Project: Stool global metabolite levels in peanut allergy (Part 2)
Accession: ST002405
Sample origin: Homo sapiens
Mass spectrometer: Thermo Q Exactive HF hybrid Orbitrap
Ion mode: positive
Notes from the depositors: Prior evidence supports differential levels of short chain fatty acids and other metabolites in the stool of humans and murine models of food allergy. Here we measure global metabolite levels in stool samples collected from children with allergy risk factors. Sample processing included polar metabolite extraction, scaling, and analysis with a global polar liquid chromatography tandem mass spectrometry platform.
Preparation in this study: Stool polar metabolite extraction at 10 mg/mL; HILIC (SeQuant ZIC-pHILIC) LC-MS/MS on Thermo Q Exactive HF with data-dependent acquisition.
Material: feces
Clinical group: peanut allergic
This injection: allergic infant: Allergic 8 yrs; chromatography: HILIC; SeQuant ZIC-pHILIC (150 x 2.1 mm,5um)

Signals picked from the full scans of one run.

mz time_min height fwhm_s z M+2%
629.3849 3.37 2.2e5 14 - -
452.2760 3.37 2.2e5 13 - -
901.5419 3.37 2.1e5 10 - -
451.3065 3.37 2.0e5 33 - -
210.1698 3.37 1.9e5 6 - -
407.2801 3.37 1.9e5 27 - -
327.2069 3.37 1.8e5 10 - -
358.2434 3.37 1.7e5 10 - -
513.3612 3.37 1.6e5 21 - -
329.1829 3.41 3.3e5 8 - -
428.2500 3.41 3.0e5 8 - -
595.0932 3.41 2.9e5 12 1 -
314.2168 3.41 2.6e5 10 - -
193.1435 3.41 2.6e5 10 - -
518.8207 3.41 2.4e5 19 - -
364.2227 3.41 2.2e5 10 - -
541.3758 3.41 1.4e5 19 - -
140.1072 3.44 6.9e5 10 - -
551.3820 3.44 6.2e5 8 - -
179.0639 3.44 3.7e5 10 - -
156.1022 3.44 3.0e5 8 - -
358.1855 3.44 2.0e5 18 - -
126.0915 3.44 2.0e5 32 - -
585.3615 3.44 2.0e5 19 - -
454.3534 3.44 1.9e5 15 - -
470.3831 3.44 1.9e5 12 - -
467.3351 3.44 1.5e5 10 - -
267.1703 3.44 1.5e5 16 - -
617.3317 3.44 1.4e5 13 - -
436.2796 3.44 1.4e5 8 - -
345.2263 3.44 1.4e5 27 - -
319.2010 3.48 7.0e5 8 - -
222.1127 3.48 5.2e5 12 - -
234.1159 3.48 3.5e5 12 - -
159.1131 3.48 3.1e5 10 - -
425.2891 3.48 2.6e5 28 - -
627.3376 3.48 2.3e5 14 - -
156.1387 3.48 2.2e5 12 - -
316.2227 3.48 2.1e5 10 - -
253.1178 3.48 2.0e5 27 - -
484.3635 3.48 1.9e5 14 - -
346.2583 3.48 1.9e5 18 - -
471.3310 3.48 1.9e5 12 - -
486.3439 3.48 1.8e5 18 - -
469.3148 3.48 1.8e5 21 - -
355.2473 3.48 1.6e5 16 - -
456.2951 3.48 1.5e5 25 - -
200.1285 3.48 1.4e5 15 - -
368.2423 3.48 1.3e5 25 - -
384.2366 3.48 1.3e5 16 - -
463.3050 3.48 1.1e5 17 - -
265.1551 3.51 5.4e5 12 - -
338.2066 3.51 4.9e5 8 - -
410.2920 3.51 3.8e5 8 - -
293.1861 3.51 3.8e5 16 - -
297.1012 3.51 3.8e5 8 - -
293.1500 3.51 3.7e5 10 - -
627.3738 3.51 3.6e5 6 - -
245.1320 3.51 3.1e5 12 - -
283.1746 3.51 2.6e5 6 - -
443.2984 3.51 2.5e5 16 - -
337.1749 3.51 2.4e5 13 - -
263.1416 3.51 2.4e5 10 - -
346.2606 3.51 2.4e5 10 - -
213.1488 3.51 2.2e5 10 - -
372.2745 3.51 2.0e5 12 - -
353.2080 3.51 2.0e5 14 - -
432.2398 3.51 2.0e5 10 - -
337.2364 3.51 1.9e5 12 - -
386.2525 3.51 1.9e5 18 - -
416.2999 3.51 1.7e5 14 - -
399.2760 3.51 1.6e5 11 - -
484.3270 3.51 1.6e5 28 - -
399.2725 3.51 1.5e5 14 - -
353.2326 3.51 1.5e5 12 - -
370.2587 3.51 1.5e5 14 - -
414.2843 3.51 1.5e5 30 - -
218.1390 3.51 1.4e5 13 - -
331.2478 3.51 1.4e5 24 - -
338.1969 3.51 1.4e5 8 - -
430.2796 3.51 1.4e5 12 - -
425.2916 3.51 1.4e5 17 - -
306.1813 3.51 1.3e5 23 - -
270.1698 3.51 1.3e5 16 - -
349.2126 3.51 1.3e5 14 - -
239.1490 3.54 6.2e5 8 - -
661.3485 3.54 4.4e5 11 - -
410.2892 3.54 4.0e5 14 - -
327.2167 3.54 3.8e5 16 1 -
362.2540 3.54 3.7e5 16 - -
302.1966 3.54 3.6e5 10 - -
426.3200 3.54 3.3e5 10 - -
439.2794 3.54 3.3e5 8 - -
629.3570 3.54 3.1e5 10 - -
346.1644 3.54 3.1e5 12 - -
304.1553 3.54 3.0e5 10 - -
321.1450 3.54 3.0e5 8 - -
311.2219 3.54 2.9e5 10 - -
244.1550 3.54 2.8e5 10 - -
776.4590 3.54 2.7e5 8 - -
239.1648 3.54 2.7e5 13 - -
255.1603 3.54 2.6e5 10 - -
303.1348 3.54 2.5e5 14 - -
239.1754 3.54 2.5e5 6 - -
443.3031 3.54 2.4e5 10 - -
344.2451 3.54 2.4e5 8 - -
329.2319 3.54 2.4e5 20 - -
235.1445 3.54 2.1e5 8 - -
291.1710 3.54 2.1e5 8 - -
203.1217 3.54 2.0e5 11 - -
607.3104 3.54 1.9e5 10 - -
643.3320 3.54 1.9e5 8 - -
627.3425 3.54 1.9e5 6 - -
253.1555 3.54 1.9e5 10 - -
388.2679 3.54 1.9e5 16 - -
388.2702 3.54 1.9e5 8 - -
397.2604 3.54 1.8e5 11 - -
285.1802 3.54 1.8e5 11 - -
241.1553 3.54 1.8e5 13 - -
253.1436 3.54 1.8e5 12 - -
288.1815 3.54 1.8e5 11 - -
184.0608 3.54 1.8e5 16 - -
237.1600 3.54 1.7e5 8 - -
441.2832 3.54 1.6e5 8 - -
275.1385 3.54 1.6e5 12 - -
342.2279 3.54 1.6e5 12 - -
373.2576 3.54 1.6e5 17 - -
211.1446 3.54 1.6e5 15 - -
266.1745 3.54 1.5e5 13 - -
362.2074 3.54 1.5e5 8 - -
292.1658 3.54 1.5e5 10 - -
318.2268 3.54 1.5e5 16 - -
426.2831 3.54 1.5e5 11 - -
167.1072 3.54 1.5e5 16 - -
332.2198 3.54 1.4e5 11 - -
257.1491 3.54 1.4e5 18 - -
390.2840 3.54 1.4e5 10 - -
343.2120 3.54 1.4e5 12 - -
224.1283 3.54 1.3e5 29 - -
324.1916 3.54 1.3e5 15 - -
279.1331 3.54 1.3e5 52 - -
358.2588 3.54 1.3e5 8 - -
268.1543 3.54 1.3e5 23 - -
336.1922 3.54 1.2e5 8 - -
395.2415 3.54 1.2e5 10 - -
95.0862 3.54 1.2e5 17 - -
283.1653 3.54 1.2e5 21 - -
305.1496 3.54 1.2e5 21 - -
199.1332 3.54 1.1e5 11 - -
275.1845 3.54 1.1e5 21 - -
272.1855 3.54 1.1e5 21 - -
357.2020 3.57 7.2e5 10 - -
609.3312 3.57 7.0e5 8 1 -
164.0709 3.57 6.1e5 30 - -
661.3458 3.57 5.2e5 11 - -
498.3046 3.57 4.4e5 13 1 -
166.0866 3.57 4.0e5 26 - -
470.2639 3.57 3.7e5 18 1 -
240.1594 3.57 3.5e5 10 - -
255.1584 3.57 2.9e5 16 - -
322.2119 3.57 2.9e5 8 - -
318.2291 3.57 2.7e5 6 - -
302.2074 3.57 2.6e5 10 - -
227.1283 3.57 2.5e5 11 - -
337.1771 3.57 2.4e5 13 - -
267.1341 3.57 2.4e5 13 - -
646.3509 3.57 2.4e5 11 - -
293.2105 3.57 1.9e5 10 - -
458.3129 3.57 1.8e5 12 - -
288.1800 3.57 1.8e5 13 - -
168.1024 3.57 1.7e5 15 - -
225.1602 3.57 1.6e5 17 - -
262.1651 3.57 1.4e5 13 - -
386.2554 3.57 1.4e5 6 - -
360.2381 3.57 1.3e5 21 - -
189.1317 3.57 1.3e5 29 - -
266.1761 3.57 1.3e5 9 - -
530.3669 3.57 1.3e5 19 - -
271.1664 3.57 1.3e5 20 - -
318.1817 3.57 1.3e5 13 - -
352.2105 3.57 1.2e5 14 - -
430.3147 3.57 1.2e5 19 - -
434.2651 3.57 1.2e5 15 - -
120.0811 3.57 1.1e5 39 - -
498.3103 3.61 3.3e5 54 1 -
240.1232 3.61 2.8e5 39 - -
326.1785 3.61 2.8e5 16 - -
341.1696 3.61 2.4e5 22 - -
472.2835 3.61 2.4e5 13 - -
438.2583 3.61 2.3e5 11 - -
438.2624 3.61 1.9e5 7 - -
136.0762 3.61 1.9e5 20 - -
192.1597 3.61 1.9e5 20 - -
289.1548 3.61 1.8e5 19 - -
266.1399 3.61 1.6e5 32 - -
344.2420 3.61 1.6e5 17 - -
352.2136 3.61 1.3e5 9 - -
530.3733 3.61 1.3e5 9 - -
273.1227 3.64 5.0e5 20 - -
143.0706 3.64 2.8e5 22 - -
209.1177 3.64 2.0e5 22 - -
420.2480 3.64 1.7e5 23 - -
207.1134 3.64 1.4e5 23 - -
433.1971 3.64 1.2e5 7 - -
486.2736 3.64 1.2e5 13 - -
320.2422 3.64 1.2e5 16 - -
134.0637 3.67 6.7e5 15 - -
229.1438 3.67 6.5e5 30 - -
354.1463 3.67 2.8e5 30 1 -
212.1285 3.67 2.6e5 33 - -
186.1320 3.67 2.0e5 20 - -
266.1377 3.67 1.8e5 32 - -
185.1176 3.67 1.6e5 58 - -
354.2141 3.67 1.3e5 36 - -
146.0603 3.70 6.6e5 15 - -
117.1026 3.70 6.1e5 13 - -
212.1495 3.70 3.5e5 22 - -
173.0747 3.70 1.7e5 14 - -
273.1244 3.73 3.6e5 22 1 -
165.0484 3.73 1.7e5 15 - -
354.2108 3.73 1.5e5 33 - -
187.1161 3.73 1.4e5 16 - -
142.0866 3.73 1.4e5 14 - -
306.1906 3.75 3.1e5 13 - -
354.1434 3.75 2.8e5 32 - -
373.2281 3.75 2.1e5 30 - -
118.0867 3.75 1.6e5 42 - -
139.0181 3.75 1.4e5 13 - -
253.1536 3.75 1.3e5 82 - -
244.0971 3.77 5.1e5 21 - -
134.0605 3.77 3.9e5 14 - -
472.2451 3.77 2.6e5 32 - -
252.1226 3.79 2.3e5 20 - -
152.1285 3.79 2.2e5 33 - -
240.1433 3.79 1.5e5 27 - -
246.1701 3.82 5.8e5 37 - -
204.1233 3.82 3.4e5 37 - -
135.1020 3.82 3.1e5 35 - -
86.0970 3.82 2.3e5 42 - -
373.2245 3.82 2.2e5 29 - -
88.0763 3.82 1.8e5 13 - -
354.1896 3.85 2.8e5 39 - -
355.1942 3.85 1.3e5 41 - -
211.1332 3.87 6.8e5 38 - -
198.1128 3.87 5.5e5 63 - -
377.1798 3.87 5.3e5 33 - -
210.0764 3.87 4.4e5 27 - -
195.1132 3.87 3.2e5 38 - -
474.2615 3.87 3.2e5 41 - -
198.0529 3.87 2.0e5 16 - -
103.0871 3.87 1.8e5 16 - -
139.0183 3.87 1.8e5 23 - -
227.1395 3.87 1.7e5 36 - -
219.1129 3.87 1.5e5 23 - -
290.1975 3.87 1.5e5 42 - -
355.1976 3.87 1.4e5 39 - -
265.1558 3.87 1.4e5 25 - -
232.1742 3.87 1.2e5 19 - -
128.1074 3.89 2.9e5 36 - -
152.0169 3.89 1.8e5 10 - -
321.1825 3.93 2.9e5 13 - -
140.0346 3.93 2.8e5 26 - -
193.1226 3.95 6.3e5 58 - -
244.0969 3.95 4.3e5 25 - -
229.1545 3.95 1.4e5 55 - -
256.1705 3.95 1.1e5 17 - -
180.1598 3.95 1.1e5 24 - -
238.0713 3.98 6.3e5 29 1 -
474.2581 3.98 3.2e5 24 - -
255.1343 3.98 1.1e5 37 - -
377.1768 4.00 4.9e5 35 1 -
323.1976 4.00 4.5e5 18 - -
354.1925 4.00 3.3e5 33 - -
357.2104 4.00 2.8e5 48 - -
252.1225 4.00 2.1e5 99 - -
237.1230 4.00 2.0e5 40 - -
207.1132 4.00 1.2e5 28 - -
226.1075 4.02 7.3e5 75 - -
309.0872 4.02 6.0e5 41 1 -
337.1868 4.02 5.4e5 13 - -
236.1842 4.02 2.7e5 11 - -
244.1179 4.02 2.0e5 30 - -
256.1685 4.02 1.4e5 20 - -
136.0220 4.04 1.7e5 7 - -
265.1193 4.04 1.4e5 138 - -
238.0715 4.07 4.4e5 20 - -
231.1342 4.07 1.5e5 53 - -
100.1125 4.07 1.2e5 32 - -
242.1385 4.07 1.2e5 42 - -
218.1392 4.07 1.2e5 43 - -
240.0870 4.07 1.1e5 22 - -
100.0579 4.09 2.7e5 18 - -
180.1599 4.09 1.6e5 8 - -
232.1079 4.09 1.3e5 19 - -
597.2736 4.09 1.3e5 50 - -
331.1632 4.09 1.1e5 26 - -
110.0605 4.11 2.8e5 14 - -
188.1648 4.11 1.7e5 33 - -
199.1444 4.11 1.5e5 13 - -
168.1136 4.11 1.2e5 30 - -
218.1589 4.11 1.2e5 13 - -
155.0472 4.13 2.9e5 27 - -
253.1193 4.13 1.5e5 34 - -
210.0768 4.13 1.4e5 13 - -
141.1026 4.13 1.4e5 17 - -
165.0775 4.15 6.1e5 22 - -
233.0960 4.15 4.0e5 28 - -
357.2133 4.15 2.8e5 33 - -
194.0815 4.15 2.3e5 60 - -
106.0900 4.15 1.9e5 18 - -
130.0865 4.15 1.6e5 19 - -
193.0975 4.15 1.4e5 25 - -
309.0880 4.18 4.8e5 20 - -
168.1234 4.18 4.3e5 24 - -
236.1842 4.18 2.5e5 17 - -
151.0328 4.18 1.1e5 9 - -
157.1057 4.18 1.1e5 27 - -
305.1870 4.20 4.8e5 18 - -
151.0969 4.20 4.1e5 22 - -
229.1442 4.20 2.6e5 19 - -
250.1066 4.24 3.5e5 12 - -
165.0584 4.24 2.8e5 20 - -
100.0585 4.24 2.2e5 25 - -
222.0979 4.24 1.8e5 16 - -
116.0533 4.26 2.9e5 23 - -
151.0329 4.26 1.4e5 7 - -
215.1397 4.26 1.3e5 18 - -
237.1242 4.28 2.2e5 14 - -
232.1546 4.32 5.8e5 23 - -
86.0607 4.32 4.5e5 19 - -
96.0450 4.32 3.5e5 14 - -
118.0867 4.32 2.0e5 21 - -
231.1344 4.32 1.9e5 45 - -
369.1125 4.32 1.1e5 37 - -
208.1085 4.34 6.0e5 21 1 -
246.1704 4.34 4.2e5 23 - -
222.0993 4.34 1.7e5 20 - -
226.1278 4.34 1.2e5 14 - -
211.1332 4.36 2.1e5 23 - -
140.0346 4.36 1.5e5 18 - -
240.0871 4.36 1.3e5 24 - -
74.0971 4.38 2.2e5 193 - -
498.3093 4.38 1.8e5 10 - -
238.0712 4.43 3.0e5 10 - -
206.1289 4.43 2.0e5 26 - -
233.0963 4.43 1.8e5 9 - -
325.1763 4.45 7.1e5 17 - -
162.0553 4.45 2.0e5 19 - -
217.0972 4.45 1.6e5 44 - -
171.0655 4.45 1.3e5 50 - -
231.1710 4.45 1.3e5 10 - -
250.1080 4.47 5.3e5 7 1 -
231.1592 4.47 3.2e5 23 - -
238.1082 4.47 3.1e5 19 - -
230.1396 4.47 2.7e5 28 - -
239.1027 4.47 2.1e5 36 - -
118.0867 4.47 2.0e5 12 - -
206.1390 4.47 1.9e5 33 - -
240.1238 4.47 1.7e5 19 - -
217.0980 4.47 1.6e5 20 - -
230.1021 4.47 1.5e5 20 - -
240.1345 4.47 1.5e5 54 - -
127.0870 4.47 1.4e5 20 - -
269.1483 4.47 1.3e5 63 - -
157.0613 4.47 1.3e5 14 - -
234.1344 4.47 1.2e5 24 - -
186.1492 4.49 3.4e5 31 - -
237.1234 4.49 2.8e5 45 - -
201.1235 4.49 2.4e5 51 - -
154.0866 4.49 2.3e5 20 - -
244.1179 4.49 2.2e5 67 - -
155.0706 4.49 1.8e5 23 - -
159.1131 4.51 7.4e5 25 - -
106.0326 4.51 4.1e5 17 - -
255.1347 4.51 2.0e5 24 - -
226.1271 4.53 2.7e5 12 - -
247.1067 4.53 1.9e5 40 - -
172.1083 4.53 1.6e5 15 - -
271.0608 4.53 1.6e5 32 - -
225.1126 4.53 1.3e5 12 - -
613.3641 4.53 1.1e5 23 - -
297.1434 4.53 1.1e5 64 - -
229.1549 4.56 1.8e5 33 - -
250.1075 4.58 4.8e5 47 1 -
244.0971 4.58 3.4e5 37 1 -
135.1172 4.58 1.9e5 19 - -
152.0709 4.58 1.5e5 49 - -
144.0658 4.58 1.4e5 31 - -
221.0921 4.58 1.3e5 28 - -
369.1095 4.58 1.3e5 28 - -
146.9806 4.60 6.8e5 15 - -
243.1230 4.60 3.6e5 12 - -
236.1841 4.60 2.5e5 36 - -
212.1282 4.60 2.4e5 34 - -
249.1227 4.60 1.6e5 59 - -
222.0755 4.60 1.6e5 22 - -
223.1077 4.62 1.8e5 19 - -
242.1389 4.62 1.4e5 57 - -
239.1389 4.64 2.9e5 12 - -
181.0722 4.64 1.8e5 8 - -
